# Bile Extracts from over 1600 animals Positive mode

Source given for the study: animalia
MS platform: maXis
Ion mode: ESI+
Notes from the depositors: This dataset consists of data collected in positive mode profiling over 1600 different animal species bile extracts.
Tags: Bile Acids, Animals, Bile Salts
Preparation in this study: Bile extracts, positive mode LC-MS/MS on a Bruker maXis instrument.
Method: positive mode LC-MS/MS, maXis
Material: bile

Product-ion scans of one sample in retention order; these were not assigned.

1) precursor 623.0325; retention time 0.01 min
289.943, 9.0 / 331.952, 12.2 / 351.957, 8.7 / 393.968, 25.3 / 413.977, 15.3 / 415.971, 14.7 / 455.987, 22.3 / 457.982, 6.1 / 475.992, 25.5 / 477.989, 40.2 / 540.006, 100.0 / 541.011, 11.8 / 558.018, 33.4 / 623.031, 90.4

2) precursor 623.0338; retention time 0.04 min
289.942, 6.0 / 331.957, 10.8 / 333.947, 5.5 / 351.960, 7.0 / 393.969, 20.3 / 413.980, 14.3 / 415.975, 13.6 / 455.988, 20.4 / 475.994, 19.9 / 477.989, 37.1 / 540.005, 100.0 / 541.010, 9.7 / 558.016, 28.2 / 623.033, 91.2

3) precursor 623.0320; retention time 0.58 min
289.941, 6.9 / 331.951, 13.1 / 351.958, 10.9 / 353.954, 6.9 / 393.971, 23.1 / 413.975, 12.9 / 415.971, 12.7 / 455.988, 22.2 / 475.992, 23.2 / 477.987, 42.6 / 540.007, 100.0 / 541.007, 11.9 / 558.018, 35.1 / 623.031, 96.7

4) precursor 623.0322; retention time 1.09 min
331.955, 11.5 / 351.962, 8.6 / 353.956, 7.8 / 393.969, 22.3 / 413.978, 15.4 / 415.975, 15.1 / 455.986, 22.6 / 457.984, 7.2 / 475.992, 24.9 / 477.989, 36.3 / 540.006, 100.0 / 541.007, 14.2 / 558.018, 35.3 / 623.031, 89.0

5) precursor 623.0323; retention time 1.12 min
289.939, 6.9 / 331.953, 14.8 / 351.960, 8.7 / 393.971, 25.4 / 413.975, 17.8 / 415.975, 14.5 / 455.988, 21.5 / 457.979, 7.5 / 475.993, 22.8 / 477.989, 41.2 / 540.006, 100.0 / 541.005, 12.6 / 558.016, 36.0 / 623.030, 91.7

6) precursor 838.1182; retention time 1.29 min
144.048, 4.6 / 144.079, 27.6 / 145.080, 7.0 / 217.100, 15.2 / 218.100, 11.5 / 487.028, 5.2 / 622.030, 100.0 / 623.037, 15.7 / 677.977, 6.2

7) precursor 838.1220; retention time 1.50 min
144.083, 32.3 / 217.099, 31.6 / 218.097, 9.7 / 219.105, 4.5 / 539.999, 9.2 / 622.031, 100.0 / 623.037, 16.2

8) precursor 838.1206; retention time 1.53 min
144.080, 34.2 / 217.098, 35.6 / 218.096, 4.6 / 477.985, 5.4 / 621.872, 5.7 / 622.032, 100.0 / 623.031, 21.4

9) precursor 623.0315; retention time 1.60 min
289.944, 9.6 / 331.952, 14.7 / 351.958, 10.7 / 353.956, 7.1 / 393.967, 21.5 / 413.978, 15.9 / 415.971, 13.7 / 455.986, 22.6 / 475.990, 22.4 / 477.988, 38.0 / 540.006, 100.0 / 541.010, 12.5 / 558.016, 39.0 / 623.032, 88.1

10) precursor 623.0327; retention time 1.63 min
289.943, 8.0 / 331.956, 10.2 / 351.959, 6.2 / 393.971, 20.1 / 413.979, 14.4 / 415.972, 11.9 / 455.987, 18.0 / 457.984, 8.5 / 475.995, 21.9 / 477.990, 36.1 / 540.007, 100.0 / 541.010, 12.3 / 558.017, 29.9 / 623.034, 91.1

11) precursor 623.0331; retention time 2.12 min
289.942, 7.5 / 331.952, 14.9 / 351.961, 10.5 / 393.971, 20.4 / 413.979, 14.5 / 415.974, 14.3 / 455.988, 19.3 / 457.983, 7.0 / 475.992, 24.5 / 477.988, 42.6 / 540.006, 100.0 / 541.007, 12.5 / 558.019, 31.9 / 623.033, 89.1

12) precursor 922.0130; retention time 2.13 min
301.143, 1.4 / 623.033, 1.1 / 677.941, 1.2 / 677.972, 1.7 / 678.936, 1.1 / 789.988, 1.4 / 790.887, 1.2 / 791.010, 1.4 / 922.015, 100.0

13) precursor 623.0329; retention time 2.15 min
289.945, 6.2 / 331.954, 10.8 / 351.960, 7.3 / 393.970, 23.9 / 413.977, 14.1 / 415.971, 13.8 / 455.987, 18.5 / 457.980, 5.9 / 475.992, 23.1 / 477.989, 40.8 / 540.006, 100.0 / 541.007, 12.0 / 558.017, 29.2 / 623.031, 79.9

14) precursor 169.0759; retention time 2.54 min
115.053, 10.5 / 128.067, 2.4 / 129.070, 1.7 / 130.981, 1.6 / 142.067, 5.7 / 153.023, 1.5 / 160.083, 2.5 / 169.078, 100.0

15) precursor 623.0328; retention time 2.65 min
331.952, 12.4 / 351.962, 10.5 / 373.967, 6.7 / 393.969, 23.1 / 395.970, 5.4 / 413.977, 17.9 / 415.970, 10.4 / 455.985, 19.7 / 475.992, 22.7 / 477.991, 42.9 / 540.006, 99.4 / 541.010, 11.4 / 558.016, 34.3 / 623.034, 100.0

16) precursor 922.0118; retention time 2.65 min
279.093, 1.9 / 301.073, 34.3 / 302.073, 7.8 / 303.065, 3.5 / 565.968, 1.8 / 677.949, 2.4 / 677.986, 1.8 / 789.984, 3.9 / 922.012, 100.0

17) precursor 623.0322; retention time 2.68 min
289.945, 6.9 / 331.954, 11.8 / 351.958, 9.5 / 393.971, 22.9 / 413.978, 12.6 / 415.973, 15.3 / 455.984, 17.8 / 475.992, 20.6 / 477.988, 36.4 / 478.988, 7.3 / 540.006, 90.4 / 541.009, 14.8 / 558.017, 29.0 / 623.032, 100.0

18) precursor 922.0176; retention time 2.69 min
301.029, 2.7 / 301.071, 33.9 / 302.049, 1.4 / 302.080, 4.2 / 303.065, 5.7 / 421.232, 1.5 / 565.970, 2.3 / 677.993, 1.6 / 789.970, 1.9 / 922.016, 100.0

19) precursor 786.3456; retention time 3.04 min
161.012, 9.5 / 221.104, 28.4 / 249.098, 100.0 / 250.098, 10.4 / 320.121, 8.3 / 370.102, 7.6 / 396.158, 14.9 / 405.202, 11.0 / 453.190, 12.7 / 568.131, 13.9 / 568.204, 48.4 / 569.184, 8.2 / 569.222, 13.0 / 786.350, 24.9

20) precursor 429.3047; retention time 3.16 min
131.066, 4.3 / 132.103, 5.4 / 171.147, 100.0 / 172.147, 8.5 / 173.136, 4.6 / 175.121, 4.4 / 186.145, 4.0 / 197.126, 4.1 / 199.144, 75.9 / 200.147, 8.9 / 231.171, 27.1 / 232.175, 8.6

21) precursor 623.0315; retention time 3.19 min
289.941, 8.3 / 331.953, 13.3 / 351.955, 9.5 / 393.971, 28.3 / 413.978, 18.3 / 415.972, 14.9 / 455.987, 20.5 / 457.983, 6.5 / 475.994, 25.7 / 477.989, 37.5 / 540.007, 100.0 / 541.001, 10.3 / 558.017, 35.9 / 623.033, 83.2

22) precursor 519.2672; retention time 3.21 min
110.070, 19.7 / 132.104, 14.8 / 155.084, 18.8 / 159.077, 15.7 / 167.076, 20.1 / 167.094, 20.4 / 178.062, 32.6 / 195.087, 100.0 / 196.085, 18.4 / 233.151, 21.6 / 256.128, 27.9 / 272.165, 27.0 / 308.174, 30.1 / 369.207, 22.5

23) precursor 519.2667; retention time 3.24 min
110.074, 28.4 / 132.102, 16.9 / 155.078, 12.5 / 167.091, 23.4 / 178.064, 24.7 / 195.088, 100.0 / 196.092, 10.0 / 210.125, 13.5 / 215.137, 20.5 / 233.150, 18.7 / 256.130, 16.6 / 272.160, 11.6 / 308.175, 10.7 / 369.213, 20.4

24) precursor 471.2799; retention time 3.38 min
120.084, 16.3 / 160.112, 10.0 / 160.133, 26.1 / 169.083, 10.4 / 169.136, 15.4 / 185.085, 18.2 / 187.105, 9.2 / 196.057, 11.1 / 209.118, 9.7 / 212.086, 8.9 / 213.085, 12.0 / 215.140, 32.3 / 257.184, 100.0 / 258.191, 12.5

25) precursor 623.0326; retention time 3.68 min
289.941, 8.4 / 331.954, 13.0 / 351.957, 8.3 / 393.971, 25.1 / 413.974, 11.5 / 415.975, 15.6 / 455.987, 20.3 / 457.985, 8.1 / 475.994, 23.7 / 477.988, 40.3 / 540.007, 98.0 / 541.010, 13.0 / 558.018, 38.0 / 623.032, 100.0

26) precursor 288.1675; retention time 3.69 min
105.071, 65.9 / 106.074, 9.5 / 114.069, 39.1 / 122.068, 6.6 / 133.066, 69.6 / 157.076, 36.2 / 158.083, 8.4 / 200.115, 51.8 / 201.126, 8.9 / 213.051, 9.0 / 219.072, 6.2 / 228.113, 100.0 / 229.121, 6.1 / 244.114, 12.4

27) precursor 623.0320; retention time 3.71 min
289.943, 6.2 / 331.951, 11.7 / 351.959, 9.4 / 393.970, 20.8 / 413.975, 12.2 / 415.970, 13.1 / 455.986, 19.3 / 457.977, 6.3 / 475.993, 21.3 / 477.989, 41.3 / 540.006, 100.0 / 541.010, 12.1 / 558.016, 34.9 / 623.030, 88.9

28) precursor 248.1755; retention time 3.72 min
103.054, 12.9 / 105.071, 53.9 / 106.069, 11.7 / 110.080, 7.6 / 118.044, 6.1 / 132.084, 7.1 / 133.066, 28.8 / 144.061, 8.2 / 159.093, 63.0 / 160.098, 22.1 / 178.083, 4.8 / 188.116, 100.0 / 189.119, 16.8 / 246.129, 4.5

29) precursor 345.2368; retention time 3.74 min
98.099, 23.0 / 99.101, 7.6 / 105.040, 6.9 / 144.025, 5.3 / 144.102, 100.0 / 145.103, 11.5 / 158.116, 7.6 / 184.075, 10.4 / 186.153, 20.5 / 192.060, 6.2 / 211.178, 6.0 / 239.121, 5.9 / 257.185, 8.4 / 335.123, 11.9

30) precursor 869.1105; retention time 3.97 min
102.058, 6.8 / 174.115, 4.8 / 187.119, 4.8 / 200.173, 5.4 / 248.048, 8.0 / 248.088, 100.0 / 249.081, 18.0 / 289.130, 11.0 / 642.335, 4.8 / 644.000, 28.4 / 645.017, 7.3 / 677.253, 5.7 / 693.934, 6.0 / 752.973, 4.8

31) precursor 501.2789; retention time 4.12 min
116.076, 6.1 / 158.079, 6.4 / 181.133, 24.3 / 209.130, 100.0 / 225.125, 7.0 / 231.148, 5.9 / 293.149, 11.7 / 335.233, 21.1 / 402.203, 6.6 / 410.268, 18.3 / 412.263, 6.2 / 429.270, 8.1 / 486.281, 7.0 / 501.277, 6.6

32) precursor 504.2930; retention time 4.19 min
106.071, 8.1 / 120.094, 7.4 / 148.079, 7.2 / 199.015, 7.2 / 209.133, 7.9 / 270.103, 7.2 / 323.238, 10.0 / 324.139, 7.2 / 331.196, 11.5 / 429.253, 26.4 / 486.242, 8.2 / 486.279, 9.8 / 502.258, 7.2 / 504.299, 100.0

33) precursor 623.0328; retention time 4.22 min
289.943, 7.3 / 331.951, 11.5 / 351.960, 11.4 / 393.970, 24.7 / 413.977, 15.8 / 415.974, 13.9 / 455.985, 19.6 / 457.980, 6.4 / 475.996, 23.0 / 477.989, 40.3 / 540.006, 100.0 / 541.009, 12.3 / 558.017, 32.3 / 623.034, 82.9

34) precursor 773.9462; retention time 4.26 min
337.251, 16.6 / 338.255, 4.4 / 462.266, 100.0 / 463.270, 32.4 / 464.268, 8.5 / 480.276, 44.3 / 481.281, 13.7 / 498.287, 27.7 / 499.291, 8.5 / 516.297, 10.8

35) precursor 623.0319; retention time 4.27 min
289.944, 6.6 / 331.954, 11.4 / 351.961, 8.3 / 393.969, 21.2 / 413.977, 13.2 / 415.972, 13.7 / 455.987, 18.6 / 457.985, 5.9 / 475.994, 20.1 / 477.992, 37.5 / 540.006, 96.0 / 541.009, 11.1 / 558.016, 31.4 / 623.032, 100.0

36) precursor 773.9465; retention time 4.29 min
337.251, 16.4 / 338.255, 5.0 / 462.266, 100.0 / 463.270, 28.9 / 464.268, 9.3 / 480.275, 41.5 / 481.281, 12.4 / 482.278, 4.5 / 498.287, 28.8 / 499.290, 8.6 / 516.297, 10.9

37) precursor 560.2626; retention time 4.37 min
110.075, 2.5 / 149.136, 2.5 / 337.254, 4.4 / 350.305, 3.2 / 522.215, 2.4 / 524.246, 4.6 / 525.243, 2.4 / 536.249, 2.4 / 540.216, 2.5 / 554.251, 6.2 / 555.191, 3.0 / 557.249, 3.2 / 558.232, 5.1 / 560.260, 100.0

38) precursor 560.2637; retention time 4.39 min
144.110, 4.3 / 201.123, 5.2 / 202.087, 3.1 / 243.135, 5.1 / 293.222, 3.1 / 295.246, 3.1 / 337.253, 2.9 / 430.299, 2.9 / 504.257, 3.0 / 524.201, 4.7 / 554.242, 5.6 / 555.239, 4.3 / 558.246, 7.3 / 560.264, 100.0

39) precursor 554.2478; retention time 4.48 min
146.052, 29.7 / 184.075, 53.5 / 227.144, 28.4 / 337.249, 36.7 / 413.261, 71.3 / 454.207, 28.8 / 454.281, 100.0 / 455.298, 35.5 / 484.239, 32.4 / 486.291, 30.9 / 500.221, 44.4 / 502.263, 30.0 / 518.234, 41.6 / 536.232, 91.5

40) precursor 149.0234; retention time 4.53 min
111.045, 8.7 / 121.029, 89.2 / 122.023, 7.6 / 149.025, 100.0

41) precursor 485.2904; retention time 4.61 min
158.082, 8.8 / 199.147, 6.3 / 209.135, 9.8 / 213.165, 7.9 / 227.145, 12.6 / 319.242, 18.4 / 337.251, 51.9 / 338.255, 12.6 / 412.282, 100.0 / 413.281, 37.7 / 414.291, 6.5 / 430.292, 20.1 / 431.298, 8.3 / 470.288, 13.0

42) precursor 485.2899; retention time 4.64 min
158.080, 8.9 / 209.128, 10.6 / 213.165, 6.9 / 227.145, 13.8 / 227.178, 5.8 / 319.238, 20.4 / 337.251, 46.1 / 338.255, 13.9 / 412.284, 100.0 / 413.282, 37.6 / 414.280, 7.3 / 430.295, 19.7 / 431.294, 7.8 / 470.286, 15.0

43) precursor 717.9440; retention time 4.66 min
319.241, 8.2 / 337.252, 21.7 / 338.252, 8.4 / 412.284, 100.0 / 413.285, 28.1 / 414.285, 6.9 / 430.292, 42.3 / 431.296, 15.6 / 448.301, 15.2 / 466.315, 12.1 / 488.297, 20.6 / 504.261, 84.2 / 505.262, 34.4 / 522.273, 18.2

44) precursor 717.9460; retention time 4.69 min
337.249, 16.1 / 338.256, 5.8 / 412.284, 94.1 / 413.286, 32.8 / 430.295, 53.8 / 431.300, 12.7 / 448.309, 13.6 / 466.309, 12.8 / 488.294, 19.2 / 489.298, 6.4 / 504.265, 100.0 / 505.267, 28.6 / 506.275, 6.7 / 522.269, 15.1

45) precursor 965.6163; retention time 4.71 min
337.252, 23.3 / 412.283, 100.0 / 413.285, 29.2 / 426.299, 21.4 / 430.294, 70.0 / 431.299, 21.3 / 444.311, 18.1 / 448.303, 23.1 / 462.321, 18.2 / 466.315, 33.4 / 480.332, 32.6 / 488.298, 34.5 / 502.315, 64.3 / 503.314, 16.1

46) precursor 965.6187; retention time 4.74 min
337.252, 21.3 / 412.283, 100.0 / 413.288, 32.0 / 430.295, 56.9 / 431.295, 16.9 / 444.314, 12.0 / 448.308, 26.4 / 464.282, 13.6 / 466.314, 27.5 / 488.297, 38.5 / 489.297, 15.8 / 502.313, 48.6 / 503.320, 11.7 / 504.264, 25.7

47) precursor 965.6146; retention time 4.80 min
337.251, 20.3 / 338.253, 4.7 / 412.283, 100.0 / 413.287, 28.5 / 430.293, 60.2 / 431.297, 17.9 / 448.305, 18.3 / 449.303, 5.8 / 464.281, 78.1 / 465.285, 21.6 / 466.314, 23.9 / 467.312, 7.1 / 482.293, 12.0 / 500.300, 10.2

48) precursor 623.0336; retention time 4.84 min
287.945, 5.6 / 289.944, 8.9 / 331.953, 13.0 / 351.960, 9.0 / 393.971, 20.5 / 413.979, 15.3 / 415.974, 11.6 / 455.988, 20.4 / 475.992, 23.6 / 477.987, 40.9 / 540.008, 100.0 / 541.006, 10.5 / 558.016, 39.4 / 623.034, 89.8

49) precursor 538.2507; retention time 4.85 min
148.008, 78.7 / 184.065, 39.2 / 191.174, 25.8 / 199.162, 21.0 / 219.183, 22.8 / 307.025, 22.3 / 321.234, 22.5 / 337.252, 22.3 / 486.303, 22.8 / 502.229, 43.8 / 504.216, 30.9 / 520.225, 100.0 / 521.245, 29.1 / 522.259, 21.0

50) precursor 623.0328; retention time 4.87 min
289.943, 8.4 / 331.954, 10.5 / 351.960, 11.3 / 393.972, 24.8 / 413.977, 13.9 / 415.969, 14.0 / 455.986, 24.6 / 475.994, 24.3 / 477.990, 47.5 / 478.988, 6.4 / 540.005, 99.7 / 541.012, 11.0 / 558.020, 35.4 / 623.031, 100.0

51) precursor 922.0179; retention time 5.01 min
414.304, 4.7 / 472.301, 100.0 / 473.305, 26.2 / 474.307, 4.3 / 922.012, 22.6

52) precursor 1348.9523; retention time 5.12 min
414.298, 30.5 / 415.302, 8.7 / 432.309, 30.5 / 433.312, 8.6 / 450.319, 100.0 / 451.322, 28.5 / 452.326, 4.5 / 899.635, 17.2 / 900.638, 10.3

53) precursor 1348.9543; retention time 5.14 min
414.299, 36.0 / 415.302, 9.4 / 432.309, 36.7 / 433.312, 9.8 / 450.320, 100.0 / 451.324, 28.1 / 452.325, 4.9 / 899.636, 9.0 / 900.641, 5.4

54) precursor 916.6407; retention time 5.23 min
337.250, 11.3 / 339.281, 8.3 / 412.285, 27.8 / 413.292, 8.4 / 414.299, 100.0 / 415.304, 28.1 / 430.296, 22.8 / 432.310, 26.2 / 433.306, 5.4 / 448.303, 6.8 / 450.326, 25.5 / 466.324, 6.2 / 472.218, 7.0 / 472.291, 50.8

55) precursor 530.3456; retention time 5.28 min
413.268, 3.3 / 414.272, 1.4 / 470.281, 3.7 / 472.300, 1.5 / 486.282, 1.1 / 488.182, 1.1 / 488.296, 21.8 / 489.296, 4.7 / 490.289, 1.3 / 494.164, 1.0 / 494.283, 5.7 / 495.290, 1.3 / 506.278, 2.7 / 530.345, 100.0

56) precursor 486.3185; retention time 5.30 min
187.138, 8.3 / 319.241, 10.3 / 337.243, 9.9 / 338.259, 8.3 / 397.273, 16.5 / 412.279, 18.2 / 413.239, 9.4 / 413.277, 26.1 / 414.252, 8.1 / 414.292, 10.8 / 468.307, 8.1 / 470.281, 16.1 / 471.282, 8.4 / 486.317, 100.0

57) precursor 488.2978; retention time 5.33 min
95.088, 3.3 / 125.005, 2.7 / 127.026, 2.7 / 150.158, 3.0 / 184.073, 7.4 / 201.162, 5.4 / 231.180, 2.9 / 364.385, 3.1 / 413.259, 12.6 / 414.261, 3.1 / 414.311, 3.2 / 470.287, 14.6 / 486.291, 5.5 / 488.293, 100.0

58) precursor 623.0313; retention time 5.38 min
289.943, 7.2 / 331.952, 12.8 / 351.960, 13.0 / 393.968, 24.6 / 413.975, 16.3 / 415.975, 18.5 / 455.989, 20.5 / 457.986, 8.0 / 475.993, 26.3 / 477.989, 38.3 / 540.007, 100.0 / 541.014, 12.5 / 558.018, 37.9 / 623.032, 98.0

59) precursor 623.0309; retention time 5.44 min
125.992, 6.1 / 289.942, 6.9 / 331.956, 12.0 / 351.957, 8.5 / 393.970, 22.8 / 413.973, 13.9 / 415.976, 16.6 / 455.988, 14.6 / 475.989, 21.4 / 477.988, 36.7 / 540.007, 99.4 / 541.008, 11.8 / 558.017, 34.2 / 623.031, 100.0

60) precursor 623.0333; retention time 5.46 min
289.941, 6.0 / 331.956, 14.5 / 351.959, 8.9 / 393.974, 22.2 / 413.980, 12.1 / 415.969, 14.9 / 455.987, 19.2 / 457.981, 7.5 / 475.993, 21.9 / 477.992, 32.8 / 540.005, 100.0 / 541.007, 13.7 / 558.020, 32.5 / 623.029, 75.0
